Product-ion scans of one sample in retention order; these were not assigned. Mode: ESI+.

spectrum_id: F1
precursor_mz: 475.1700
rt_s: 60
MZ: [130.0518, 134.0592, 136.0608, 137.0633, 147.0751, 151.0490, 163.0421, 169.0569, 211.0573, 211.1087, 214.0961, 265.1194, 270.0714, 287.1000, 288.1040, 289.1022, 298.0953, 299.1008, 325.0663]
intensity: [4, 3, 100, 10, 3, 3, 3, 5, 20, 3, 3, 2, 7, 97, 15, 3, 24, 4, 3]

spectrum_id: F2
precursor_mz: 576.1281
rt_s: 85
MZ: [174.0198, 192.0311, 210.0429, 211.0472, 218.0107, 228.0531, 236.0220, 254.0329, 255.0359, 272.0419, 309.0848, 327.1004, 345.1104, 346.1163, 353.0803, 358.0586, 371.0913, 383.0799, 397.0707, 398.0722, 415.0812, 416.0833]
intensity: [16, 24, 34, 4, 23, 23, 51, 100, 9, 21, 6, 25, 22, 5, 7, 7, 9, 5, 36, 5, 75, 11]

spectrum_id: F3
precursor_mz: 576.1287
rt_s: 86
MZ: [174.0215, 192.0324, 210.0424, 218.0110, 228.0531, 236.0221, 254.0321, 255.0335, 272.0434, 287.1002, 309.0861, 327.1017, 328.1026, 345.1121, 353.0783, 358.0591, 371.0910, 383.0812, 397.0706, 398.0758, 415.0800, 416.0870]
intensity: [11, 25, 34, 30, 31, 53, 100, 9, 31, 6, 10, 28, 7, 19, 6, 5, 8, 5, 43, 13, 79, 16]

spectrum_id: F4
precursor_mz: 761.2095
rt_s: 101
MZ: [232.9840, 270.0685, 287.0995, 288.1047, 309.0809, 310.0884]
intensity: [8, 3, 100, 12, 23, 3]

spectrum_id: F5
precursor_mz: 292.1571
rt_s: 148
MZ: [74.0196, 84.0805, 85.0293, 89.0410, 90.0445, 91.0353, 91.0548, 144.1021, 147.0429, 148.0984, 162.0945, 185.0731, 292.1586]
intensity: [5, 9, 13, 100, 11, 9, 7, 18, 10, 11, 5, 7, 39]

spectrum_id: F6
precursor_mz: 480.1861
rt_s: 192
MZ: [131.0478, 137.0591, 161.0560, 170.0603, 175.0734, 203.0693, 204.0737, 205.0775, 267.1208, 281.1491, 289.0701, 304.1536, 305.1558, 306.1672, 307.1195, 480.1830]
intensity: [4, 7, 2, 2, 6, 100, 13, 3, 4, 4, 2, 56, 11, 5, 2, 4]

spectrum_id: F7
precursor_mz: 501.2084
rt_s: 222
MZ: [85.0262, 118.0716, 141.0146, 151.0738, 152.0777, 175.0721, 200.1507, 203.1033, 217.0851, 229.1164, 239.1751, 240.1811, 247.1325, 248.1378, 257.1873, 258.1902, 265.1402, 267.1031, 278.1743, 286.1887, 322.1117, 325.1969]
intensity: [3, 3, 4, 100, 10, 4, 4, 3, 3, 3, 3, 4, 15, 5, 4, 6, 5, 3, 3, 5, 5, 4]

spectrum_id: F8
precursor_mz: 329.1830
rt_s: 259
MZ: [81.0694, 96.0434, 97.0465, 105.0694, 111.0426, 119.0822, 123.1162, 133.1019, 145.1030, 148.0722, 163.0710, 204.1012, 329.1850]
intensity: [6, 20, 9, 7, 6, 10, 7, 7, 9, 17, 10, 6, 100]

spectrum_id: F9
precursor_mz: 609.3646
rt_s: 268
MZ: [126.0892, 166.0867, 180.1021, 204.0852, 295.1492, 303.1683, 309.1642, 351.2088, 353.1942, 354.2019, 355.2644, 359.1953, 360.2017, 361.2019, 484.2780, 485.2271, 485.2867, 486.2803, 609.3646]
intensity: [3, 4, 10, 5, 3, 3, 3, 3, 13, 4, 3, 55, 8, 5, 100, 3, 40, 4, 74]

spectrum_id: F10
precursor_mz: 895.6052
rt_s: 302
MZ: [309.2595, 310.2584, 343.2032, 355.2641, 356.2635, 373.2787, 430.2923, 448.3060, 449.3112, 470.2886, 492.2744, 493.2693]
intensity: [6, 5, 5, 11, 7, 7, 16, 100, 21, 14, 5, 5]

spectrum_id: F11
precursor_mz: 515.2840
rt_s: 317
MZ: [123.0403, 337.2396, 339.2506, 340.2513, 357.2434, 515.2824]
intensity: [3, 4, 100, 15, 5, 15]

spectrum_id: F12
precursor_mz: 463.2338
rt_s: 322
MZ: [85.0297, 113.0209, 131.0431, 141.0165, 149.0597, 163.0750, 165.0918, 191.1057, 192.1097, 205.1209, 206.1239, 217.1219, 231.1339, 245.1553, 253.1969, 271.2039, 282.1099, 287.2014, 288.2066, 289.2151, 299.1165, 367.1476]
intensity: [6, 14, 6, 47, 16, 14, 6, 100, 10, 56, 7, 33, 10, 16, 8, 9, 6, 22, 6, 10, 15, 5]

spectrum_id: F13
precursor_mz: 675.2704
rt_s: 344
MZ: [97.0271, 320.1471, 321.1478, 338.1548, 346.1203, 347.1259, 361.2456, 362.1926, 380.2017, 381.2020, 406.1810, 407.1847, 481.2266, 499.2359, 500.2470, 520.2220, 538.2264, 556.2346, 557.2351, 564.2057, 582.2175, 657.2597]
intensity: [6, 17, 6, 13, 24, 6, 5, 13, 100, 35, 16, 8, 6, 23, 5, 5, 17, 56, 12, 10, 6, 8]

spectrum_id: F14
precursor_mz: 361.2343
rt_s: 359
MZ: [285.1981, 286.1934, 359.2264, 361.2347]
intensity: [24, 7, 5, 100]

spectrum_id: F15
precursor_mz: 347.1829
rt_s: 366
MZ: [291.1208, 347.1825]
intensity: [11, 100]

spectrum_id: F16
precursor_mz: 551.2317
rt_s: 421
MZ: [407.1220, 408.1190, 416.1267, 417.1279, 420.1995, 508.1776, 509.1782, 510.1857, 533.2213, 551.2327]
intensity: [7, 4, 28, 4, 8, 100, 42, 15, 6, 61]

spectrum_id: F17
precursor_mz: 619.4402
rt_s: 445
MZ: [245.9359, 269.9371, 287.9428, 289.9445, 290.9260, 291.9344, 292.9206, 351.9587, 353.9573, 393.9704, 395.9597, 413.9749, 415.9719, 455.9831, 457.9800, 475.9932, 477.9906, 478.9953, 540.0061, 541.0082, 558.0166, 619.4397]
intensity: [7, 3, 3, 7, 3, 4, 5, 7, 3, 20, 4, 7, 8, 14, 6, 22, 32, 5, 72, 7, 30, 100]

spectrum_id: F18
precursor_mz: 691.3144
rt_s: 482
MZ: [184.0677, 691.3154]
intensity: [3, 100]

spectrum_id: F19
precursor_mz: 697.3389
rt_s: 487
MZ: [147.1157, 337.0227, 393.0858, 394.0906, 469.1186, 525.1805, 526.1829, 581.2433, 582.2463, 583.2494, 637.3058, 638.3096, 639.3131, 659.2874, 660.2909]
intensity: [2, 8, 16, 3, 3, 20, 6, 100, 30, 6, 78, 28, 6, 31, 8]

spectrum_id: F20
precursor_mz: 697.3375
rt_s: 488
MZ: [147.1142, 337.0238, 393.0852, 394.0862, 469.1191, 525.1792, 526.1813, 581.2423, 582.2452, 583.2500, 637.3049, 638.3077, 639.3112, 659.2880, 660.2894]
intensity: [3, 12, 19, 3, 3, 24, 8, 100, 36, 6, 72, 23, 5, 38, 10]

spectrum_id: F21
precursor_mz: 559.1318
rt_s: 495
MZ: [179.0694, 255.1209, 559.1314]
intensity: [3, 4, 100]

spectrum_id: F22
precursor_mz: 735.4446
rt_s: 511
MZ: [137.0559, 191.0617, 295.1164, 329.1614, 735.4438]
intensity: [4, 3, 3, 4, 100]

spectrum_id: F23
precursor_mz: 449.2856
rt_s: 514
MZ: [123.0395, 447.3229, 449.2861]
intensity: [7, 6, 100]

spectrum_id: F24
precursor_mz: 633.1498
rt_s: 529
MZ: [123.0412, 223.0621, 299.0545, 357.0639, 631.4247, 633.1491]
intensity: [4, 3, 3, 3, 3, 100]

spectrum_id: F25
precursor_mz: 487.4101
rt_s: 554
MZ: [137.0585, 295.1762, 487.4127]
intensity: [7, 5, 100]

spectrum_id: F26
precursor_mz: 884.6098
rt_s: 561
MZ: [181.0823, 239.1295, 283.0202, 347.0976, 365.1068, 477.2248, 884.6084]
intensity: [1, 1, 1, 1, 1, 1, 100]

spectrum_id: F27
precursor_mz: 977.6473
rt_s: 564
MZ: [415.1729, 416.1783, 471.2373, 472.2401, 527.2997, 528.3008, 563.2270, 581.2375, 582.2396, 583.3616, 619.2885, 637.3011, 638.3036, 639.4235, 675.3524, 676.3569, 693.3619, 694.3674, 731.4120, 732.4204, 749.4257, 750.4299]
intensity: [82, 19, 97, 23, 100, 33, 25, 46, 20, 14, 24, 37, 16, 9, 25, 11, 29, 14, 21, 14, 22, 11]

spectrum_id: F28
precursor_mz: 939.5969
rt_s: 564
MZ: [219.1723, 415.1752, 416.1732, 471.2375, 472.2392, 527.2980, 528.3045, 582.2355, 583.2437, 584.3687, 620.2894, 638.3063, 639.3003, 640.4279, 937.5814, 939.5960]
intensity: [1, 1, 1, 1, 1, 1, 1, 1, 1, 1, 1, 1, 1, 1, 3, 100]

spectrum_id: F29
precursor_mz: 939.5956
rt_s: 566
MZ: [123.0430, 137.0552, 259.1729, 528.3005, 936.6030, 937.5803, 939.5956]
intensity: [4, 5, 3, 5, 3, 23, 100]

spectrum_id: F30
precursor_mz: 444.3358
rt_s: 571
MZ: [121.0608, 123.0799, 165.0876, 181.0809, 209.0822, 233.1888, 237.1083, 261.1331, 442.3033, 444.3381]
intensity: [26, 26, 27, 38, 26, 37, 34, 36, 32, 100]

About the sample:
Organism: Homo sapiens
MS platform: maXis
Study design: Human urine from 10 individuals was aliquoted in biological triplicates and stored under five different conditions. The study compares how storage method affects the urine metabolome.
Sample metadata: treatment: flash freeze; material: urine
Dataset: Urine Storage Study 5.16.22
Repository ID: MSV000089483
